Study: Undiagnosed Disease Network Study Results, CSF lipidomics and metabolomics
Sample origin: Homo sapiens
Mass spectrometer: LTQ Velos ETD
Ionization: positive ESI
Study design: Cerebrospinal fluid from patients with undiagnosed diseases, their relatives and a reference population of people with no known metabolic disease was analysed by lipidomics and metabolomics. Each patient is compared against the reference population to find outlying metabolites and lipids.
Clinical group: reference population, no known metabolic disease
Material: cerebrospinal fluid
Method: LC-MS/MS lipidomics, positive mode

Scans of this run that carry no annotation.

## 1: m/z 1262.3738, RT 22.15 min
ProductMz      Int.
  696.251        10
  744.062         7
  777.792         9
  793.531         8
  807.791         9
  878.978         9
  906.228        23
  911.191        11
  967.409         6
 1011.129         6
 1034.563         7
 1063.287         7
 1086.979        20
 1100.938        22
 1151.339        19
 1173.357        14
 1175.020       100
 1177.561         6
 1178.686        17
 1206.070         7
 1226.897         8
 1227.948        15

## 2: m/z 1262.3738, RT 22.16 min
ProductMz      Int.
  396.183        12
  742.931        10
  818.096        22
  824.773        10
  845.586        16
 1006.759         8
 1012.279        19
 1040.060        14
 1086.119        19
 1090.634         9
 1100.247        24
 1104.384        12
 1112.300        18
 1160.733        15
 1173.304        19
 1174.148       100
 1177.045        56
 1199.784        10
 1204.683        11
 1218.621         9
 1226.391        12
 1227.041         8

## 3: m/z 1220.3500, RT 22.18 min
ProductMz      Int.
  281.173         7
  295.361         3
  325.090         4
  341.039        18
  355.051        44
  371.171        12
  429.096        60
  445.163         8
  503.181        43
  519.126         3
  577.192         3
  725.113         3
  815.561         3
  924.584         3
  963.310         4
 1055.941         3
 1167.573         4
 1169.300         6
 1182.814         7
 1184.040        21
 1185.172       100
 1185.990         4

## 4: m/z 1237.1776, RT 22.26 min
ProductMz      Int.
 1027.118         2
 1028.067         5
 1101.139         7
 1102.082        17
 1114.347         2
 1115.119         3
 1116.063        25
 1130.091         3
 1131.095        10
 1132.081        54
 1181.362         2
 1190.044       100
 1204.036        42
 1205.960        14
 1221.369        12
 1222.153        39
 1222.877         2

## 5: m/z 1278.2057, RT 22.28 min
ProductMz      Int.
  487.430        48
  672.269        12
  919.837        14
  961.868        52
  966.795        38
  990.967        18
 1024.796        22
 1133.726        44
 1160.721        17
 1162.704        16
 1191.308        30
 1193.160        36
 1194.992        23
 1214.985        26
 1216.553        32
 1219.916        75
 1220.940        75
 1225.981        46
 1227.051        13
 1250.062        14
 1260.888       100
 1262.030        37

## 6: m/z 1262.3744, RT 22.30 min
ProductMz      Int.
  671.652        49
  798.445        41
  844.790        19
  935.368        19
 1006.541        20
 1011.289        69
 1075.902        17
 1100.110        37
 1101.108        30
 1145.583        41
 1146.805        34
 1160.710        21
 1175.159        30
 1177.909        17
 1178.536       100
 1189.803        24
 1200.214        18
 1201.825        24
 1216.796        70
 1227.662        47
 1229.134        29
 1247.273        25

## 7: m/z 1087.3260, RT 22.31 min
ProductMz      Int.
  268.077         6
  281.085         7
  355.136        22
  357.418         6
  371.277         6
  429.037        12
  430.027        15
  430.945        14
  462.921         9
  503.157        11
  504.165         7
  505.165        18
  629.337         5
  666.508         8
  668.410         5
  677.174        10
 1003.025         6
 1003.676        12
 1038.192        25
 1039.294       100
 1053.357        12
 1070.952         5

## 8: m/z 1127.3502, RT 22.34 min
ProductMz      Int.
  509.230        31
  510.418        27
  511.095        12
  667.620        21
  777.556        10
  801.708        21
  809.576        13
  816.663        24
  896.672        17
  951.064        16
  977.667        37
  990.753        25
 1011.537        35
 1025.901        18
 1039.145       100
 1042.966        24
 1064.717        26
 1069.806        23
 1075.875        42
 1078.133        16
 1097.117        20
 1109.499        35

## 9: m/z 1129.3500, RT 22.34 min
ProductMz      Int.
  407.136        35
  481.208        63
  487.361        79
  505.217       100
  667.508        44
  769.825        87
  809.507        63
  811.711        28
  847.580        43
  976.660        16
 1012.945        10
 1015.340        31
 1026.188        46
 1028.766        39
 1066.764        50
 1067.828        15
 1070.014        24
 1076.752        20
 1112.186        29
 1113.051        96

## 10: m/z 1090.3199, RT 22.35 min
ProductMz      Int.
  355.111        38
  356.980         8
  372.172         8
  505.193         8
  577.214        12
  756.336         7
  778.634        18
  786.872         7
  793.643         7
  800.528        17
  802.974         9
  816.592        20
  835.746        19
  974.547        27
 1005.964        35
 1030.836         7
 1032.843         9
 1040.523         9
 1041.271       100
 1046.955        18
 1071.883        21
 1072.814         8

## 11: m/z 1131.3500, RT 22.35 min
ProductMz      Int.
  355.079        24
  464.237        11
  481.362        39
  620.111        18
  771.448        12
  781.773        34
  782.685        19
  783.517        17
  796.692        19
  939.792        20
  968.939        20
  977.686        16
  981.901        17
  986.810        28
 1014.511        22
 1042.723        18
 1046.681       100
 1072.942        13
 1087.692        12
 1088.992        11
 1095.028        12
 1113.427        22

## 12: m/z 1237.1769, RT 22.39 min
ProductMz      Int.
  953.120         3
  953.765         4
 1013.094         8
 1026.993        11
 1100.251         6
 1101.082        43
 1113.499         3
 1114.537         3
 1115.198        33
 1116.535         3
 1130.343         2
 1131.373        11
 1136.994         3
 1189.127       100
 1202.148         7
 1203.248        44
 1205.060        49
 1205.987         3
 1219.457         3
 1221.029        75
 1221.717         3
 1222.406         3

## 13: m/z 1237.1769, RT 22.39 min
ProductMz      Int.
  877.998         3
 1012.136         4
 1026.133         8
 1099.104         6
 1100.197        47
 1113.051         2
 1114.229        30
 1115.853         2
 1120.784         2
 1128.748         3
 1129.587         3
 1130.277         9
 1163.171         2
 1187.010         5
 1188.073       100
 1202.101        47
 1203.405        11
 1204.194        48
 1205.988         3
 1219.270        25
 1220.213        65
 1221.064         2

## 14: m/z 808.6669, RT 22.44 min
ProductMz      Int.
  109.964         4
  139.015         6
  146.982         9
  184.074        91
  185.077        25
  186.078        24
  198.089       100
  241.093         4
  243.048         4
  262.254        18
  285.870         5
  341.766         4
  353.211         4
  447.118         5
  609.257         4
  625.575        59
  681.642         4
  743.499         5
  749.571        15
  779.831         4
  790.464        11

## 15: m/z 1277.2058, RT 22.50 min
ProductMz      Int.
  425.372        33
  839.765        31
  956.993        29
  972.957        35
 1022.810        54
 1114.131        36
 1116.104        30
 1131.609        58
 1133.902        70
 1150.036        53
 1190.063        66
 1192.996       100
 1193.864        34
 1205.317        39
 1215.458        35
 1218.000        60
 1219.805        35
 1220.726        81
 1234.826        53
 1242.896        82
 1259.888        31
 1261.095        62

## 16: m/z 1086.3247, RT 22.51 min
ProductMz      Int.
  466.571         6
  471.246         5
  662.541         7
  670.968         6
  679.331         6
  740.678         6
  742.512        21
  759.696         7
  805.021         6
  836.611         7
  846.678         8
  966.093        12
  998.991        12
 1000.944        10
 1002.864        10
 1005.897        15
 1027.934         9
 1051.701        11
 1054.149       100
 1057.676        10
 1070.099        67
 1075.900         8

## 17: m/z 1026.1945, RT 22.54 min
ProductMz      Int.
  744.466         3
  771.475         3
  772.503        10
  905.037        19
  993.044       100
  993.787         2
 1008.491         5
 1009.156        17

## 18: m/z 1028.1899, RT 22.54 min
ProductMz      Int.
  147.066        29
  149.045        82
  221.085        51
  225.044        19
  239.096        15
  281.052        18
  400.985        20
  402.985        12
  460.952        22
  462.951        13
  534.973        20
  536.970        19
  594.939        16
  595.936        18
  596.936        37
  655.908        12
  656.904        23
  670.957        15
  728.926        24
  729.927        38
  730.923       100
  744.976        22

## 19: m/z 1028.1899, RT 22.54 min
ProductMz      Int.
  906.176         3
  907.114        14
  995.061       100
 1010.355         4
 1011.196        18

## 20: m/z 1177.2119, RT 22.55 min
ProductMz      Int.
  953.031         4
  966.977         9
 1040.292         7
 1041.074        35
 1053.104         5
 1054.352         3
 1055.162        17
 1070.365         3
 1071.107         3
 1129.009        72
 1130.000         2
 1142.508        24
 1143.158       100
 1143.878         3
 1145.027        16
 1159.789         4
 1161.064        54

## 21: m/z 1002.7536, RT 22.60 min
ProductMz      Int.
  254.259       100
  282.267        11
  651.565        29
  748.540         3
  749.630         7
 1002.747         9

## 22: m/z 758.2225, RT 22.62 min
ProductMz      Int.
  147.066        18
  149.045        53
  167.056         6
  207.033         9
  221.085        46
  223.064         4
  225.044        24
  239.096        12
  267.000         6
  281.052       100
  285.011        10
  299.063        60
  326.967        11
  341.019        68
  344.978        13
  355.071        42
  359.030        45
  400.986         5
  415.038        54
  429.090        17
  475.005         7
  503.109         4

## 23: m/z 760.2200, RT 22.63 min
ProductMz      Int.
  147.066        27
  149.045        76
  221.085        54
  225.043        29
  281.052       100
  282.052        42
  283.049        32
  299.062        63
  300.063        25
  301.060        22
  341.019        60
  342.019        35
  343.017        33
  355.071        33
  356.071        24
  357.069        22
  359.029        38
  360.030        23
  361.027        20
  415.038        33
  416.038        29
  417.036        32

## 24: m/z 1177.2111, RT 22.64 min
ProductMz      Int.
  744.102         2
  878.153         4
  892.192         2
  906.255         4
  951.936        17
  965.132         3
  966.269        17
 1039.252        16
 1040.162        87
 1053.719         5
 1054.340        12
 1069.533         4
 1070.198         8
 1092.873         3
 1127.352        17
 1128.180       100
 1141.573        16
 1142.238        85
 1143.536        10
 1144.348        24
 1159.417         9
 1160.217        29

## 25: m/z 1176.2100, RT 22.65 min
ProductMz      Int.
  816.976         4
  830.987         3
  876.994         4
  891.118         3
  905.063         2
  950.916        17
  964.228         3
  965.037        20
 1038.397         9
 1039.028        84
 1053.005        16
 1054.987         3
 1068.996         8
 1090.682         3
 1125.712         5
 1127.018       100
 1141.007        92
 1142.975        22
 1158.542        13
 1159.167        18

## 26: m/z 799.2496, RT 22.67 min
ProductMz      Int.
  184.058       100
  739.116         6
  739.751        12
  781.692        26

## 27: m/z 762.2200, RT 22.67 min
ProductMz      Int.
  147.066        36
  149.045       100
  151.042        36
  221.085        60
  222.085        32
  223.081        35
  225.044        34
  281.052        87
  282.052        67
  283.049        96
  299.062        51
  300.063        40
  301.060        63
  341.019        44
  342.019        43
  343.016        80
  344.017        35
  357.069        39
  359.031        31
  361.027        52
  417.036        48
  418.036        35

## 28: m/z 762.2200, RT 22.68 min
ProductMz      Int.
  281.019        71
  282.028        54
  283.005        85
  283.972        26
  285.051        19
  299.017        13
  301.043        14
  343.091        19
  356.069        12
  357.129        20
  429.092        14
  430.113        26
  431.068        59
  432.080        39
  433.072        34
  503.109        16
  504.135        36
  505.091       100
  506.084        95
  507.103        79
  638.703        11
  744.955        16

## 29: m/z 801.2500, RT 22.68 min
ProductMz      Int.
  184.033       100
  185.122        22
  186.024         4
  198.164         8
  578.180         3
  741.547         3
  743.117         4
  782.650        10
  783.690        14
  792.913         3

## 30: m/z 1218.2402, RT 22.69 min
ProductMz      Int.
  569.365        14
  573.220         4
  574.215         4
  575.107        13
  576.126         4
  593.255       100
  594.166         4
  599.144         4
  614.365         4
  963.612         4
  981.892         8
 1068.655         5
 1088.904        11
 1091.682        12
 1130.149         3
 1133.930         5
 1134.864         5
 1159.359         6
 1160.709         4
 1161.519         5
 1167.822         8
 1201.727        17
